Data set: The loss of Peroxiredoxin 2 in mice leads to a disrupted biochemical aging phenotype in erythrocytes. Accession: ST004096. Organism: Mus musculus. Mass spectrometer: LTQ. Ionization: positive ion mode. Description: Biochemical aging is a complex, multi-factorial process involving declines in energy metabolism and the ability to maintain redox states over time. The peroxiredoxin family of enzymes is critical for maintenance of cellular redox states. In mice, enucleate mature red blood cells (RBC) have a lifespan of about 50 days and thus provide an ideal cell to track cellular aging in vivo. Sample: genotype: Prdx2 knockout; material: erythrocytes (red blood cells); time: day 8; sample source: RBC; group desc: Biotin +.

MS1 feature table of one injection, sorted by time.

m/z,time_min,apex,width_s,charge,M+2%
296.2,5.38,1.8e4,5,-,-
487.2,5.38,1.1e4,10,-,-
806.5,5.38,5.8e4,6,-,-
303.3,5.38,5.8e4,5,-,-
309.3,5.38,5.6e4,2,-,-
519.5,5.38,4.1e4,2,-,-
716.4,5.38,3.3e4,4,-,-
658.5,5.38,3.1e4,2,1,-
760.6,5.38,2.4e4,6,-,-
576.4,5.38,2.2e4,3,-,-
664.5,5.38,2.1e4,2,-,-
708.3,5.38,1.9e4,5,-,-
789.5,5.38,1.8e4,12,-,-
621.4,5.38,1.7e4,5,-,-
131.2,5.38,1.6e4,6,-,-
764.5,5.38,1.5e4,3,-,-
592.2,5.38,1.4e4,3,-,-
300.2,5.39,6.9e4,8,-,-
488.3,5.39,5.2e4,4,-,-
438.0,5.39,4.6e4,3,-,-
867.5,5.39,3.0e4,3,-,-
493.2,5.39,2.5e4,5,-,-
861.7,5.39,2.3e4,6,-,-
537.0,5.39,1.8e4,7,-,-
158.2,5.39,1.3e4,7,-,-
770.4,5.40,3.1e4,5,-,-
491.3,5.40,2.8e4,4,-,-
823.6,5.40,2.2e4,13,-,-
840.7,5.40,2.2e4,6,-,-
644.2,5.40,1.8e4,5,-,-
578.2,5.40,1.8e4,6,-,-
497.6,5.40,1.5e4,5,-,-
784.4,5.40,6.0e4,8,-,-
810.1,5.40,4.8e4,3,-,-
392.2,5.40,4.6e4,18,-,-
264.2,5.40,4.6e4,2,-,-
352.2,5.40,4.5e4,2,-,-
347.3,5.40,4.1e4,3,-,-
786.5,5.40,3.7e4,4,1,-
349.3,5.40,3.5e4,4,-,-
236.2,5.40,3.2e4,2,-,-
490.2,5.40,3.0e4,6,-,-
843.6,5.40,2.8e4,3,-,-
515.2,5.40,1.9e4,2,-,-
855.4,5.40,1.8e4,2,-,-
884.4,5.40,1.6e4,3,-,-
563.3,5.40,1.1e4,3,-,-
489.2,5.41,5.6e4,5,-,-
469.2,5.41,4.3e4,5,-,-
203.1,5.41,3.5e4,26,-,-
351.3,5.41,3.2e4,3,-,-
672.5,5.41,2.7e4,4,-,-
803.0,5.41,2.7e4,4,-,-
328.1,5.41,2.5e4,3,-,-
673.5,5.41,2.4e4,2,-,-
824.1,5.41,2.3e4,4,-,-
809.6,5.41,1.9e4,6,-,-
495.4,5.41,1.9e4,4,-,-
759.5,5.41,1.9e4,3,-,-
857.1,5.41,1.6e4,5,-,-
729.5,5.41,1.5e4,3,-,-
237.3,5.41,1.5e4,14,-,-
233.3,5.41,1.3e4,3,-,-
598.2,5.41,1.0e4,4,-,-
453.3,5.42,4.4e4,3,-,-
452.2,5.42,4.3e4,2,-,-
904.4,5.42,2.4e4,4,-,-
514.2,5.42,2.2e4,9,-,-
749.5,5.42,1.7e4,2,-,-
449.4,5.42,5.3e4,6,-,-
534.1,5.42,5.2e4,3,1,-
316.2,5.42,5.0e4,12,-,-
443.5,5.42,3.6e4,4,-,-
539.3,5.42,2.5e4,7,-,-
508.3,5.42,2.0e4,2,-,-
586.2,5.42,1.9e4,2,-,-
645.4,5.42,1.1e4,2,-,-
791.5,5.43,2.5e4,9,-,-
864.7,5.43,2.1e4,2,-,-
881.5,5.43,1.9e4,3,-,-
821.6,5.43,1.7e4,7,-,-
177.1,5.43,1.2e4,4,-,-
404.2,5.43,4.4e4,5,-,-
582.3,5.43,2.1e4,3,-,-
460.3,5.44,5.8e4,4,-,-
263.2,5.44,5.3e4,2,-,-
461.4,5.44,4.7e4,2,-,-
773.6,5.44,4.4e4,6,-,-
456.2,5.44,4.0e4,5,-,-
802.6,5.44,2.7e4,5,-,-
561.1,5.44,2.6e4,2,-,-
562.2,5.44,2.2e4,10,-,-
536.2,5.44,1.3e4,2,-,-
752.3,5.45,5.9e4,10,-,-
813.5,5.45,5.6e4,8,-,-
363.0,5.45,5.2e4,2,-,-
772.5,5.45,5.0e4,7,-,-
841.2,5.45,2.6e4,4,-,-
844.5,5.45,2.3e4,5,-,-
558.3,5.45,2.1e4,3,-,-
